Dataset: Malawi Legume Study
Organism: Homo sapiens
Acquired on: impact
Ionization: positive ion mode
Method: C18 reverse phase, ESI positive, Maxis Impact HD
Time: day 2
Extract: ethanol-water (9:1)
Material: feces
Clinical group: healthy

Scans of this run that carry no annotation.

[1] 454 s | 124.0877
84.0570	1
107.0580	2
124.0871	100

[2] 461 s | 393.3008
86.0949	10
106.9505	7
109.0987	8
111.0415	8
113.1294	7
133.9732	9
157.1009	9
162.1090	9
179.1012	7
211.1316	6
225.0836	7
241.9737	5
261.9286	9
305.2459	15
332.3126	10
339.2360	6
347.2820	8
365.1635	5
370.8040	7
374.7455	8
377.2224	8
391.2333	8
391.3203	41
391.3754	11
393.2972	100

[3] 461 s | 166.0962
81.0432	2
84.0453	3
107.0617	5
109.0783	3
123.0935	3
124.0874	52
125.0724	12
148.0871	4
150.0652	4
161.9957	2
166.0982	100

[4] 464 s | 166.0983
81.0412	4
84.9600	6
85.0396	6
108.0040	6
108.9993	8
121.0776	4
124.0851	70
125.0749	11
126.0839	4
151.0074	6
166.0996	100

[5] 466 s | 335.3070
123.0454	29
123.0911	27
139.0888	41
140.0907	16
177.0885	17
205.1673	23
274.1824	15
277.1813	22
316.2712	14
317.2895	25
333.3267	19
335.3086	100

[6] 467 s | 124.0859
81.0712	1
83.0586	1
102.0601	1
116.9677	1
124.0873	100

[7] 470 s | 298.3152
148.0359	6
184.8870	14
189.1681	7
210.1033	8
215.7953	7
222.0430	7
233.0263	6
247.1729	8
252.8844	10
256.2621	14
278.2457	5
279.2346	11
298.3125	100

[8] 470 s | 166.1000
84.0443	6
85.0367	6
124.0168	4
124.0871	81
125.0693	8
137.0718	4
166.0990	100

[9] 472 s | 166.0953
83.0578	4
124.0876	100
148.0881	9
149.0753	9
166.0990	91

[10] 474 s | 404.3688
117.9592	7
123.0924	8
133.0611	8
134.0798	6
164.9294	6
192.1049	6
195.1316	8
273.0740	4
279.1297	5
312.2795	5
333.3266	17
341.1881	5
345.2971	11
345.3287	16
360.8573	7
362.3615	6
367.2154	5
385.3164	6
398.0305	5
398.4519	6
404.3724	100

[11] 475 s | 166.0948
83.0577	9
107.0614	12
124.0885	100
125.0877	7
148.0741	4

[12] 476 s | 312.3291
88.0755	14
111.1184	5
123.0436	3
168.0066	3
172.0883	3
184.8874	4
194.1332	3
211.1077	3
230.1330	3
252.1150	4
270.2852	7
271.2914	3
272.2982	3
312.3285	100

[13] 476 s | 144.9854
85.0416	11
121.9661	100
122.9706	4
123.9723	7
128.0441	5
131.9651	7
144.9846	15

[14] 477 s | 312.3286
80.9461	3
83.0837	2
88.0767	2
149.0354	3
149.0616	7
166.0766	2
169.0887	3
181.1280	2
184.8889	2
225.1035	2
249.1481	2
254.1414	2
256.2717	2
266.0342	2
270.2772	16
310.1741	2
312.3286	100

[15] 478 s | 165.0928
81.0437	12
84.0439	6
85.0460	7
124.0546	8
124.0889	100
125.0806	6
137.1018	7
148.0882	27

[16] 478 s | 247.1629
80.9467	6
115.9631	5
124.0878	100
125.0949	9
125.1294	6
126.0767	10
127.0689	4
148.0898	5
149.0857	8
162.0075	6
163.9062	5
165.1168	8
206.1364	12
245.1431	6

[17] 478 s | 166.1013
84.0413	6
109.0024	4
119.0858	5
124.0875	100
125.0442	5
125.0735	9
148.0888	6
166.0983	90

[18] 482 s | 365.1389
111.0772	5
123.0367	6
124.0872	5
151.0968	6
168.0372	6
169.0399	8
170.0334	8
185.0990	4
191.0715	7
197.1088	4
226.9461	6
227.0322	6
235.1362	8
239.1259	5
243.1090	6
247.0564	5
253.1371	5
281.1660	7
303.1646	6
309.1432	7
321.1596	6
331.7690	7
336.9116	11
341.2443	5
363.1229	4
363.1721	17
365.1387	100

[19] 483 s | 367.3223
116.0702	4
123.0340	3
147.1012	4
155.1503	4
168.8751	2
177.0883	5
181.0868	5
184.8892	8
188.9328	4
195.1535	5
203.1532	4
249.0497	4
253.9324	2
266.0718	2
282.9704	4
292.1179	3
307.1550	3
311.1484	3
319.9063	4
350.1766	3
365.1404	37
365.2042	5
365.2300	4
365.2814	6
367.3234	100

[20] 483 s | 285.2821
80.9468	14
82.9452	6
83.0853	6
85.1044	12
89.0586	13
95.0816	6
101.0607	10
109.0985	5
111.1147	10
117.0852	5
121.0963	7
125.0992	13
145.1242	5
150.9305	10
163.1294	4
163.1455	6
171.0807	6
183.0976	7
187.1695	5
188.1757	5
216.9220	5
229.2075	9
233.2165	6
242.1217	7
243.2330	8
267.1319	7
267.1615	5
285.2807	100

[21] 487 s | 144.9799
85.0399	15
103.9604	7
104.0360	6
104.0534	8
116.9807	7
121.9658	100
123.9721	5
131.9656	12

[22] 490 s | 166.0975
124.0882	100
125.0701	4
125.0894	11
148.0873	5
166.0994	91

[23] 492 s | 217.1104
80.9462	80
150.0620	70
150.9362	73
162.1003	63
165.0618	100
171.9435	57
201.1481	73

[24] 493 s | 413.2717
90.9759	7
139.1529	8
143.0766	8
160.9985	8
168.0436	7
169.0386	6
176.9838	6
195.9734	7
199.1147	11
207.1300	10
215.0018	7
216.9197	7
217.0818	8
223.1086	9
239.1840	8
245.9745	7
262.1471	9
300.0526	7
301.1379	7
321.0035	9
330.9855	9
376.4172	7
379.2393	7
389.1457	8
408.7164	6
411.2930	8
411.3430	11
413.2693	100

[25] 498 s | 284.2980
83.0877	4
90.9755	9
95.0883	9
112.1133	5
113.0471	6
168.0436	5
195.9818	7
201.9760	8
209.0872	4
214.0639	7
216.9259	12
223.0928	6
224.1156	7
251.9167	5
271.2340	5
284.2976	100

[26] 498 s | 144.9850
85.0394	10
104.0507	6
121.9664	100
131.9628	12
144.9838	22

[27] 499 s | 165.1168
107.0604	11
111.0935	6
124.0893	100
125.0571	5
125.0751	9
148.0892	13
149.0912	5
165.1159	46

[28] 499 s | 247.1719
107.0648	5
107.9626	5
124.0882	100
125.0932	6
148.0898	11
160.0571	5
165.1153	16
167.1221	4
188.0075	8
189.1200	7
192.1368	8
201.0763	5
201.1315	8
206.1374	11
230.0742	7
247.1734	12

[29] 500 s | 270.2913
148.0914	45
149.0739	31
169.8399	44
196.9739	48
200.0795	45
201.0909	45
211.1773	58
224.1101	42
226.0161	35
229.9401	63
230.1433	100
231.1216	89
268.1885	34

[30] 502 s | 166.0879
107.0603	6
123.0911	5
124.0887	100
125.0850	9
126.0717	4
148.0883	9

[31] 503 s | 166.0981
84.0455	3
107.0637	4
124.0885	56
125.0863	6
148.0896	8
150.0677	3
166.0990	100

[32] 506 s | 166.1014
84.0440	3
107.0583	5
124.0884	68
125.0727	6
148.0885	7
166.1000	100

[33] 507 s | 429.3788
90.9795	14
107.9691	7
123.0825	6
158.9654	22
169.0382	9
172.1278	9
177.1324	11
183.1188	8
184.8950	10
190.9039	6
211.1510	6
219.1354	7
226.9072	8
226.9498	26
239.0951	8
240.0314	8
242.8470	9
244.8492	10
268.1297	8
289.3058	7
313.9832	9
324.3388	8
405.1694	8
409.3459	6
411.3616	13
427.3059	49
427.3622	8
429.3794	100

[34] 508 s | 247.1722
83.0585	5
107.0654	6
107.9670	6
124.0403	6
124.0883	100
125.0869	10
148.0890	28
165.1150	15
189.1116	15
190.1367	10
205.1109	6
206.1321	13
228.2381	8
247.1683	16

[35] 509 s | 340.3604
80.9469	3
88.0774	2
105.0330	6
124.0877	4
140.9602	3
149.0647	6
181.0853	3
187.1192	4
197.0794	6
211.0953	3
215.0944	3
237.1571	4
241.1022	3
253.1584	4
254.2534	6
272.0970	3
275.2710	4
303.3115	4
307.1568	5
321.3196	3
323.2530	4
338.0661	3
338.1104	20
338.2231	3
338.3419	9
340.3603	100

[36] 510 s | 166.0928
83.0620	6
84.0426	5
124.0857	100
125.0691	10
125.0862	11
148.0876	8
150.0604	5

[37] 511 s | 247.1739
124.0470	5
124.0866	100
125.0853	9
148.0875	11
189.1096	5
206.1476	6

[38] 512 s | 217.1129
80.9466	100
90.9744	68
129.0464	43
135.9257	36
136.0905	32
151.9507	62
159.0632	45
166.9897	34
178.0961	36
188.1133	36
198.0882	34
200.1272	34

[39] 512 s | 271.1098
102.0915	16
111.0803	25
124.0882	17
144.1427	15
153.9693	16
156.0134	21
173.1708	17
176.0995	13
184.8891	48
187.1301	18
230.1141	19
230.1447	100
231.1281	11
242.1286	18
254.2099	23
254.2547	16
271.1136	54

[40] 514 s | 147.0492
104.0457	12
121.9648	13
122.0562	6
123.9639	100
133.9620	10

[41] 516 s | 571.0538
83.0891	8
87.0368	7
90.9801	8
117.0883	8
144.1111	8
175.1254	10
184.8874	8
186.1269	18
226.9541	8
228.8072	7
236.9790	8
244.1709	9
267.1772	8
273.1887	8
300.2879	8
301.1442	8
335.9746	8
337.1070	14
350.2741	9
389.2452	9
407.7433	7
424.7249	7
429.2996	7
518.4993	8
563.7375	12
568.5574	16
569.4069	9
571.0598	100

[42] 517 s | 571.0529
81.0294	12
90.9745	6
115.0785	5
117.0858	7
151.0177	4
166.0972	5
175.1387	8
184.8905	5
186.1219	7
190.0257	4
233.1840	13
244.1720	7
247.8257	5
260.1219	4
266.9321	5
267.1812	5
291.2199	6
311.2144	6
372.2160	4
425.7158	5
471.0541	6
489.2926	4
537.3787	4
538.3549	5
545.1199	4
568.3696	4
569.3172	8
571.0515	100

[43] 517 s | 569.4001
81.0303	58
117.0918	100
132.9842	75
147.0108	29
157.0999	37
157.1207	28
184.8917	67
212.0441	28
215.1442	85
226.9572	44
233.1789	57
234.1847	30
244.1653	58
247.8248	32
282.2784	45
291.1858	38
311.3123	41
352.7994	46
362.8606	28
409.2621	47
452.8705	41
452.9262	28
464.2848	31
469.3212	41
505.3326	45
515.1160	28
566.5860	52
567.8713	30

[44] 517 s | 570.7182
81.0308	14
117.0888	10
143.1069	4
175.1316	6
184.8904	5
186.1239	20
217.0830	4
233.1791	7
241.1146	5
253.9255	4
284.1815	4
292.2163	4
313.2045	8
322.2023	4
353.7942	4
363.8949	4
371.2441	5
373.2364	4
380.2474	4
549.4220	4
563.3773	6
567.3440	4
567.4298	9
567.8522	4
568.5594	13
570.7197	100

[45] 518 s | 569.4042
99.0752	51
109.1004	55
117.0881	68
153.0473	55
169.0292	51
177.1596	51
184.8901	60
186.1230	51
200.9551	57
201.1278	58
226.9496	72
230.9862	53
233.0273	53
233.1761	96
233.9145	57
235.0356	51
267.1762	89
282.2802	75
302.8203	100
305.1351	58
306.8754	87
321.1903	57
368.9987	51
404.0973	55
438.2877	79
536.0341	53
566.6066	77
567.2504	57

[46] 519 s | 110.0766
88.0021	63
88.0726	31
97.0064	67
106.0161	100

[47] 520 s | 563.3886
81.0307	24
86.9597	14
87.0412	15
99.0781	17
117.0904	13
130.0982	11
147.0014	12
184.8922	15
186.1174	12
226.9492	19
233.1714	22
244.1613	30
247.8298	11
258.0041	13
295.2942	11
299.3224	11
309.2790	11
310.3116	34
352.8080	15
367.1107	14
445.2667	15
515.3302	12
525.8439	11
560.4158	15
560.5186	14
561.2617	17
561.3243	100
561.3927	17

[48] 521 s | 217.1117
80.9466	30
90.9765	100
91.0329	15
128.1044	20
135.0631	24
148.0878	21
148.9313	16
175.0985	25
178.0478	29
201.0705	15

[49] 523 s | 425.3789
80.9465	27
90.9727	41
95.0839	38
117.0927	24
135.1127	24
150.0592	18
190.0205	23
193.1592	39
205.1965	27
216.1837	20
218.9195	21
223.0932	17
224.0070	21
231.2124	48
237.1013	20
247.1935	21
248.2467	22
253.1387	21
285.8148	27
299.2518	22
310.8387	49
328.8382	27
362.8205	25
363.2148	26
379.3056	21
382.8090	21
383.1080	23
425.3732	100

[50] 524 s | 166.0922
83.0591	7
124.0869	100
124.1128	4
125.0735	11
148.0873	10

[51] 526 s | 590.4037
81.0283	12
117.0903	8
132.1093	8
147.1045	7
175.1272	12
184.8904	17
186.1273	8
187.0544	9
215.1275	11
226.9366	7
235.9609	10
252.2678	10
255.1583	7
263.9546	12
267.1795	14
305.8729	8
310.3079	12
325.2164	8
389.2571	10
400.2619	8
438.7997	9
477.3510	10
559.6943	8
587.4220	10
587.5474	100
588.3914	16
588.5472	54
590.4025	96
